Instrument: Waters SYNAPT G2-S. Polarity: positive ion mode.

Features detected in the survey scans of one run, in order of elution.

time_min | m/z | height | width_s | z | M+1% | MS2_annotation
1.26 | 663.4519 | 6.2e5 | 17 | 1 | 42 | Tris(2,4-di-tert-butylphenyl)phosphate, C42H63O4P [M+H]+
1.26 | 721.5047 | 3.6e5 | 13 | 1 | 45 |
1.26 | 701.4074 | 2.7e5 | 13 | - | - |
1.35 | 417.2599 | 4.0e5 | 14 | - | - |
1.35 | 475.2995 | 4.0e4 | 17 | - | - |
1.35 | 119.0856 | 2.3e4 | 14 | - | - |
1.35 | 285.2209 | 1.4e4 | 17 | - | - |
1.35 | 337.2735 | 1.2e4 | 17 | - | - |
1.35 | 301.2156 | 1.1e4 | 14 | - | - |
1.35 | 284.2938 | 9.8e3 | 17 | - | - |
1.41 | 423.3304 | 8.3e5 | 17 | - | - |
1.41 | 385.2725 | 1.2e5 | 17 | - | - |
1.41 | 133.0859 | 9.5e4 | 21 | - | - |
1.41 | 283.1745 | 7.0e4 | 12 | - | - |
1.41 | 177.1120 | 5.6e4 | 21 | - | - |
1.41 | 239.1485 | 4.7e4 | 12 | - | - |
1.41 | 446.3155 | 2.6e4 | 16 | - | - |
1.41 | 608.3832 | 2.1e4 | 21 | - | - |
1.41 | 221.1381 | 2.1e4 | 12 | - | - |
1.41 | 569.4324 | 1.8e4 | 21 | - | - |
1.41 | 371.2267 | 1.4e4 | 21 | - | - |
1.49 | 637.3900 | 8.2e5 | 12 | 1 | 30 |
1.49 | 783.4858 | 5.6e4 | 12 | 1 | 36 |
1.49 | 753.4923 | 5.0e4 | 25 | - | - |
1.49 | 695.4315 | 3.8e4 | 12 | 1 | 40 |
1.49 | 827.5115 | 2.9e4 | 12 | - | - |
1.49 | 579.3486 | 1.4e4 | 12 | - | - |
1.49 | 622.4204 | 1.2e4 | 12 | - | - |
1.49 | 309.2203 | 1.1e4 | 26 | - | - |
1.49 | 652.4089 | 1.1e4 | 12 | - | - |
1.49 | 657.4863 | 9.3e3 | 30 | - | - |
1.56 | 500.3773 | 1.0e5 | 25 | - | - |
1.56 | 165.0483 | 2.2e4 | 21 | - | - |
1.62 | 332.3306 | 1.6e5 | 16 | 1 | 23 |
1.62 | 360.3616 | 3.4e4 | 16 | - | - |
1.62 | 282.2787 | 3.1e4 | 34 | - | - |
1.70 | 347.2211 | 6.5e4 | 26 | - | - |
1.76 | 844.5231 | 8.9e5 | 26 | - | - |
1.76 | 833.5860 | 7.4e5 | 26 | - | - |
1.76 | 843.5104 | 2.4e4 | 26 | - | - |
1.76 | 303.2312 | 1.3e4 | 44 | - | - |
1.85 | 778.5352 | 2.1e5 | 21 | - | - |
1.85 | 623.5008 | 9.2e4 | 14 | - | - |
1.85 | 791.5395 | 3.7e4 | 39 | - | - |
1.85 | 824.5548 | 3.3e4 | 25 | - | - |
1.91 | 520.3377 | 2.2e6 | 18 | - | - | LPC 18:2, C26H50NO7P [M+H]+
1.91 | 184.0736 | 4.5e5 | 14 | - | - |
1.91 | 478.3278 | 3.8e5 | 18 | - | - |
1.91 | 497.2343 | 3.4e5 | 12 | 1 | 19 |
1.91 | 541.2602 | 2.5e5 | 12 | 1 | 21 |
1.91 | 585.2864 | 1.9e5 | 12 | 1 | 23 |
1.91 | 313.2731 | 9.7e4 | 18 | - | - |
1.91 | 464.2819 | 7.0e4 | 21 | - | - |
1.91 | 385.2730 | 3.8e4 | 18 | - | - |
1.91 | 630.3157 | 3.6e4 | 12 | - | - |
1.91 | 599.5010 | 3.0e4 | 18 | - | - |
1.91 | 608.3835 | 2.9e4 | 21 | - | - |
1.91 | 582.2937 | 2.6e4 | 12 | - | - |
1.91 | 849.4433 | 2.4e4 | 25 | - | - |
1.91 | 740.4614 | 1.1e4 | 12 | - | - |
1.99 | 365.1562 | 1.3e5 | 33 | - | - |
1.99 | 498.2856 | 3.3e4 | 17 | - | - |
1.99 | 349.1823 | 1.9e4 | 35 | - | - |
1.99 | 478.2601 | 1.8e4 | 17 | - | - |
1.99 | 367.1559 | 1.1e4 | 35 | - | - |
1.99 | 460.2504 | 1.0e4 | 17 | 1 | 28 |
2.06 | 480.2761 | 1.7e5 | 17 | - | - |
2.06 | 596.2977 | 1.1e5 | 17 | - | - |
2.06 | 321.1302 | 6.6e4 | 33 | 1 | 14 |
2.06 | 496.2710 | 4.2e4 | 17 | - | - |
2.06 | 277.1043 | 2.8e4 | 26 | - | - |
2.06 | 305.1566 | 1.8e4 | 26 | - | - |
2.20 | 123.0555 | 2.2e5 | 54 | 1 | 6 |
2.20 | 366.1598 | 1.8e4 | 30 | - | - |
2.26 | 453.2082 | 2.5e5 | 38 | 1 | 17 |
2.26 | 409.1821 | 1.7e5 | 38 | - | - |
2.26 | 417.2599 | 4.9e4 | 33 | - | - |
2.26 | 476.3050 | 4.7e4 | 38 | 1 | 20 |
2.26 | 415.2524 | 3.9e4 | 38 | - | - |
2.26 | 371.2265 | 3.9e4 | 38 | 1 | 18 |
2.26 | 432.2787 | 2.8e4 | 38 | 1 | 21 |
2.26 | 459.2783 | 2.4e4 | 30 | - | - |
2.26 | 327.2005 | 2.4e4 | 38 | 1 | 14 |
2.26 | 133.0860 | 2.2e4 | 42 | 1 | 7 |
2.26 | 393.2081 | 1.8e4 | 42 | 1 | 17 |
2.26 | 177.1121 | 1.5e4 | 42 | - | - |
2.26 | 388.2530 | 1.2e4 | 35 | 1 | 23 |
2.26 | 283.1744 | 7.8e3 | 46 | - | - |
2.34 | 549.3376 | 1.1e5 | 33 | - | - |
2.34 | 593.3638 | 1.0e5 | 21 | 1 | 28 |
2.34 | 585.2860 | 9.6e4 | 21 | - | - |
2.34 | 505.3117 | 8.9e4 | 37 | 1 | 24 |
2.34 | 637.3897 | 7.4e4 | 37 | 1 | 33 |
2.34 | 572.4345 | 6.3e4 | 25 | 1 | 28 |
2.34 | 528.4084 | 6.1e4 | 21 | 1 | 27 |
2.34 | 629.3118 | 6.1e4 | 21 | 1 | 27 |
2.34 | 461.2859 | 6.0e4 | 37 | - | - |
2.34 | 616.4606 | 5.0e4 | 25 | 1 | 33 |
2.34 | 484.3824 | 4.2e4 | 33 | - | - |
2.34 | 564.3565 | 3.5e4 | 21 | 1 | 27 |
2.34 | 608.3828 | 2.7e4 | 21 | 1 | 28 |
2.34 | 423.3302 | 1.7e4 | 37 | - | - |
2.34 | 440.3564 | 1.6e4 | 37 | - | - |
2.34 | 153.0657 | 8.7e3 | 30 | - | - |
2.34 | 136.0394 | 8.3e3 | 30 | - | - |
2.40 | 250.0932 | 7.9e4 | 42 | 1 | 11 |
2.40 | 136.0618 | 5.8e4 | 42 | 1 | 6 |
2.40 | 681.4159 | 4.7e4 | 37 | - | - |
2.40 | 673.3379 | 3.9e4 | 17 | 1 | 28 |
2.40 | 725.4419 | 3.8e4 | 25 | 1 | 39 |
2.40 | 660.4863 | 3.2e4 | 33 | 1 | 35 |
2.40 | 717.3637 | 2.9e4 | 17 | 1 | 29 |
2.40 | 769.4683 | 2.9e4 | 21 | - | - |
2.40 | 704.5123 | 2.6e4 | 30 | - | - |
2.40 | 652.4083 | 1.7e4 | 21 | 1 | 33 |
2.40 | 696.4348 | 1.3e4 | 17 | 1 | 27 |
2.40 | 749.5423 | 8.5e3 | 25 | - | - |
2.40 | 298.0962 | 8.2e3 | 30 | - | - |
2.40 | 267.1445 | 7.5e3 | 42 | - | - |
2.49 | 805.4166 | 1.7e4 | 16 | 1 | 45 |
2.49 | 761.3896 | 1.7e4 | 21 | 1 | 39 |
2.49 | 849.4425 | 1.5e4 | 21 | - | - |
2.49 | 792.5636 | 1.3e4 | 43 | 1 | 42 |
2.49 | 784.4892 | 9.3e3 | 16 | 1 | 38 |
2.49 | 740.4610 | 8.7e3 | 21 | 1 | 36 |
2.55 | 610.1817 | 1.3e4 | 148 | 1 | 60 |
2.55 | 285.0976 | 9.9e3 | 35 | - | - |
2.69 | 448.3404 | 2.4e4 | 21 | 1 | 26 |
2.69 | 426.3560 | 2.3e4 | 26 | 1 | 28 |
2.69 | 167.0926 | 2.0e4 | 33 | 1 | 10 |
2.69 | 428.3714 | 7.5e3 | 30 | - | - |
2.75 | 806.5665 | 2.8e5 | 17 | 1 | 46 | C46H80NO8P [M+H]+
2.75 | 782.5661 | 1.4e5 | 22 | 1 | 43 |
2.75 | 780.5502 | 5.5e4 | 47 | 1 | 41 |
2.75 | 576.2341 | 4.5e4 | 47 | 1 | 27 |
2.75 | 804.5502 | 4.0e4 | 43 | 1 | 50 |
2.75 | 538.2781 | 3.4e4 | 38 | 1 | 33 |
2.75 | 832.5814 | 2.4e4 | 21 | 1 | 49 | PC 40:7, C48H82NO8P [M+H]+
2.75 | 830.5646 | 2.3e4 | 38 | - | - |
2.75 | 846.5315 | 1.9e4 | 63 | - | - |
2.75 | 424.3400 | 1.8e4 | 26 | 1 | 31 |
2.75 | 822.5340 | 9.5e3 | 63 | 1 | 39 |
2.75 | 829.5515 | 9.1e3 | 52 | - | - |
2.75 | 560.2603 | 8.8e3 | 43 | 1 | 32 |
2.84 | 462.2658 | 4.6e5 | 26 | 1 | 26 |
2.84 | 758.5666 | 1.7e5 | 22 | 1 | 43 | PC 34:2, C42H80NO8P [M+H]+
2.84 | 554.2523 | 1.5e5 | 33 | 1 | 27 |
2.84 | 337.2517 | 4.5e4 | 30 | 1 | 24 |
2.84 | 756.5505 | 4.1e4 | 47 | - | - |
2.84 | 400.3407 | 1.4e4 | 30 | 1 | 28 |
2.84 | 761.5819 | 1.2e4 | 17 | - | - |
2.84 | 319.2413 | 1.2e4 | 33 | 1 | 29 |
2.84 | 536.2420 | 9.7e3 | 33 | 1 | 29 |
2.84 | 240.2319 | 9.6e3 | 80 | 1 | 20 |
2.84 | 730.5352 | 7.6e3 | 21 | 1 | 39 |
2.90 | 592.2082 | 8.4e4 | 37 | 1 | 25 |
2.90 | 796.5220 | 4.1e4 | 59 | 1 | 47 |
3.04 | 365.1563 | 1.0e5 | 21 | 1 | 14 |
3.04 | 321.1303 | 4.9e4 | 21 | 1 | 13 |
3.04 | 305.1565 | 1.2e4 | 21 | - | - |
3.04 | 165.1021 | 1.1e4 | 21 | - | - |
3.04 | 289.0329 | 8.0e3 | 16 | - | - |
3.10 | 409.1822 | 1.4e5 | 21 | - | - |
3.10 | 137.0461 | 1.1e4 | 30 | - | - |
3.25 | 183.1129 | 2.3e4 | 25 | 1 | 8 |
3.39 | 568.3375 | 2.9e5 | 25 | 1 | 29 | LPC 22:6, C30H50NO7P [M+H]+
3.39 | 606.2932 | 1.1e5 | 25 | - | - |
3.39 | 590.3188 | 2.5e4 | 25 | 1 | 29 |
3.39 | 608.2993 | 1.7e4 | 25 | - | - |
3.39 | 550.3300 | 9.6e3 | 21 | - | - |
3.47 | 524.3688 | 4.3e5 | 26 | 1 | 26 | LPC 18:0, C26H54NO7P [M+H]+
3.47 | 544.3372 | 2.5e5 | 26 | 1 | 27 | C28H51NO7P+
3.47 | 562.3239 | 1.5e5 | 21 | 1 | 25 |
3.47 | 546.3508 | 8.3e4 | 26 | - | - | C26H54NNaO7P+
3.47 | 582.2932 | 7.9e4 | 21 | - | - |
3.47 | 584.3037 | 1.9e4 | 26 | - | - |
3.47 | 506.3577 | 1.3e4 | 26 | 1 | 33 |
3.47 | 526.3255 | 7.9e3 | 25 | 1 | 25 |
3.54 | 520.3373 | 3.7e5 | 30 | 1 | 25 | LPC 18:2, C26H50NO7P [M+H]+
3.54 | 522.3527 | 2.8e5 | 26 | 1 | 25 |
3.54 | 136.0618 | 1.1e5 | 25 | 1 | 5 | C5H6N5+
3.54 | 184.0731 | 4.9e4 | 42 | 1 | 5 |
3.54 | 104.1070 | 3.5e4 | 33 | - | - |
3.54 | 442.3510 | 1.3e4 | 30 | 1 | 26 |
3.54 | 502.3267 | 1.2e4 | 30 | 1 | 26 |
3.54 | 510.3532 | 1.0e4 | 30 | 1 | 30 |
3.54 | 504.3418 | 1.0e4 | 30 | 1 | 28 |
3.60 | 496.3377 | 1.5e6 | 26 | 1 | 24 | LPC 16:0, C24H50NO7P [M+H]+
3.60 | 478.3273 | 5.2e4 | 30 | 1 | 23 |
3.68 | 494.3221 | 4.4e4 | 25 | 1 | 27 |
3.74 | 191.0485 | 9.8e3 | 35 | - | - |
3.89 | 526.2908 | 3.8e4 | 30 | 1 | 33 |
3.89 | 564.2464 | 1.3e4 | 38 | 1 | 30 |
3.97 | 502.2908 | 4.1e4 | 30 | 1 | 28 |
3.97 | 482.3217 | 2.1e4 | 30 | 1 | 24 |
3.97 | 540.2462 | 1.6e4 | 30 | - | - |
3.97 | 480.3067 | 1.6e4 | 26 | 1 | 26 |
4.03 | 268.1035 | 2.0e4 | 25 | 1 | 12 |
4.03 | 520.2743 | 1.6e4 | 43 | 1 | 23 |
4.03 | 518.2621 | 9.1e3 | 25 | 1 | 34 |
